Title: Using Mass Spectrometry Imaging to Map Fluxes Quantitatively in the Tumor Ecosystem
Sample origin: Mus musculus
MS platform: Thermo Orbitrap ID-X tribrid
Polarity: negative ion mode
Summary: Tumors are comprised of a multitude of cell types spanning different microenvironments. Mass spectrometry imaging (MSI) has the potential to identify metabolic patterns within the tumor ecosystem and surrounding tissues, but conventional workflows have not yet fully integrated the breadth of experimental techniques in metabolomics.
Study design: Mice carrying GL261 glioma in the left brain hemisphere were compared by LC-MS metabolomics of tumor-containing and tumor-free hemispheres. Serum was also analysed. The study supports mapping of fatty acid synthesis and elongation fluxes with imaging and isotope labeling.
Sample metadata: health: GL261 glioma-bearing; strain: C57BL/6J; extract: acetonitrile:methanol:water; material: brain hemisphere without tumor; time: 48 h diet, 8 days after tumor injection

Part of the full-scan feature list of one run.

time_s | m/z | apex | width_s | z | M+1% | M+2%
443 | 73.021 | 6.5e3 | 11 | - | - | -
443 | 156.936 | 5.8e3 | 9 | - | - | -
443 | 324.081 | 5.5e3 | 9 | - | - | -
443 | 300.979 | 5.3e3 | 9 | - | - | -
443 | 321.064 | 5.0e3 | 7 | - | - | -
443 | 223.046 | 4.9e3 | 13 | - | - | -
443 | 314.906 | 4.7e3 | 11 | - | - | -
443 | 182.066 | 4.7e3 | 9 | - | - | -
443 | 272.934 | 4.5e3 | 11 | - | - | -
443 | 99.009 | 4.5e3 | 11 | - | - | -
443 | 323.077 | 4.3e3 | 7 | - | - | -
443 | 263.037 | 3.7e3 | 7 | - | - | -
443 | 141.019 | 3.7e3 | 13 | - | - | -
443 | 184.073 | 3.3e3 | 11 | - | - | -
443 | 235.005 | 3.2e3 | 11 | - | - | -
443 | 320.968 | 2.9e3 | 7 | - | - | -
443 | 217.989 | 2.7e3 | 22 | - | - | -
443 | 97.030 | 2.5e3 | 15 | - | - | -
443 | 72.017 | 2.4e3 | 11 | - | - | -
443 | 107.934 | 2.4e3 | 11 | - | - | -
443 | 297.956 | 2.4e3 | 11 | - | - | -
443 | 356.861 | 2.3e3 | 20 | - | - | -
443 | 377.922 | 2.2e3 | 18 | - | - | -
443 | 232.997 | 2.1e3 | 11 | - | - | -
443 | 176.944 | 1.7e3 | 13 | - | - | -
444 | 234.914 | 1.7e4 | 22 | - | - | -
444 | 259.023 | 1.4e4 | 9 | 1 | 22 | 26
444 | 262.033 | 1.2e4 | 7 | - | - | -
444 | 299.015 | 1.1e4 | 15 | - | - | -
444 | 74.024 | 9.8e3 | 11 | - | - | -
444 | 278.981 | 9.2e3 | 11 | - | - | -
444 | 359.120 | 8.9e3 | 7 | - | - | -
444 | 367.105 | 7.9e3 | 9 | - | - | -
444 | 560.143 | 7.7e3 | 9 | - | - | -
444 | 264.039 | 7.1e3 | 7 | - | - | -
444 | 122.907 | 5.8e3 | 28 | - | - | -
444 | 395.065 | 5.7e3 | 7 | - | - | -
444 | 201.038 | 5.4e3 | 11 | - | - | -
444 | 85.029 | 4.5e3 | 11 | - | - | -
444 | 259.971 | 4.3e3 | 11 | - | - | -
444 | 117.019 | 4.3e3 | 26 | - | - | -
444 | 277.027 | 4.2e3 | 7 | - | - | -
444 | 274.873 | 3.6e3 | 11 | - | - | -
444 | 80.975 | 3.2e3 | 9 | - | - | -
444 | 318.979 | 2.7e3 | 7 | - | - | -
444 | 355.011 | 2.6e3 | 11 | - | - | -
444 | 360.010 | 2.4e3 | 9 | - | - | -
444 | 362.996 | 2.3e3 | 7 | - | - | -
444 | 357.949 | 2.3e3 | 11 | - | - | -
444 | 143.035 | 1.9e3 | 7 | - | - | -
444 | 283.030 | 1.8e3 | 13 | - | - | -
444 | 357.000 | 1.8e3 | 7 | - | - | -
446 | 207.015 | 3.2e4 | 15 | 1 | 6 | -
446 | 174.041 | 1.9e4 | 19 | 1 | 10 | -
446 | 178.054 | 1.6e4 | 7 | - | - | -
446 | 124.007 | 1.2e4 | 7 | - | - | -
446 | 88.040 | 9.8e3 | 11 | - | - | -
446 | 149.009 | 9.5e3 | 7 | - | - | -
446 | 177.051 | 7.8e3 | 15 | - | - | -
446 | 151.063 | 6.3e3 | 7 | - | - | -
446 | 176.047 | 5.7e3 | 7 | - | - | -
446 | 134.047 | 5.4e3 | 7 | - | - | -
446 | 560.135 | 4.3e3 | 9 | - | - | -
446 | 361.007 | 4.2e3 | 11 | - | - | -
446 | 150.059 | 3.9e3 | 7 | - | - | -
446 | 454.084 | 3.6e3 | 13 | - | - | -
446 | 136.043 | 3.4e3 | 11 | - | - | -
446 | 149.056 | 3.1e3 | 18 | - | - | -
446 | 161.009 | 3.0e3 | 19 | - | - | -
446 | 175.946 | 3.0e3 | 9 | - | - | -
446 | 139.043 | 2.8e3 | 13 | - | - | -
446 | 451.075 | 2.5e3 | 11 | - | - | -
446 | 317.976 | 2.3e3 | 7 | - | - | -
446 | 336.887 | 1.9e3 | 20 | - | - | -
446 | 150.079 | 1.7e3 | 13 | - | - | -
446 | 241.002 | 1.7e3 | 15 | - | - | -
446 | 152.986 | 1.7e3 | 19 | - | - | -
448 | 194.906 | 2.2e4 | 11 | - | - | -
448 | 128.035 | 9.8e3 | 15 | - | - | -
448 | 96.977 | 7.4e3 | 15 | - | - | -
448 | 99.926 | 5.5e3 | 9 | - | - | -
448 | 172.958 | 5.4e3 | 11 | - | - | -
448 | 75.962 | 5.2e3 | 20 | - | - | -
448 | 453.081 | 4.2e3 | 13 | - | - | -
448 | 105.936 | 4.1e3 | 13 | - | - | -
448 | 100.986 | 4.1e3 | 13 | - | - | -
448 | 121.041 | 3.0e3 | 11 | - | - | -
448 | 450.072 | 3.0e3 | 9 | - | - | -
448 | 102.056 | 2.5e3 | 24 | - | - | -
448 | 175.025 | 2.0e3 | 11 | - | - | -
450 | 149.009 | 1.8e4 | 8 | - | - | -
450 | 253.057 | 1.1e4 | 15 | - | - | -
450 | 189.052 | 5.3e3 | 8 | - | - | -
450 | 154.947 | 5.1e3 | 9 | - | - | -
450 | 209.049 | 4.0e3 | 15 | - | - | -
450 | 213.035 | 2.0e3 | 19 | - | - | -
450 | 93.009 | 1.7e3 | 19 | - | - | -
452 | 76.969 | 1.6e4 | 15 | - | - | -
452 | 89.024 | 1.4e4 | 17 | - | - | -
452 | 252.924 | 1.3e4 | 26 | - | - | -
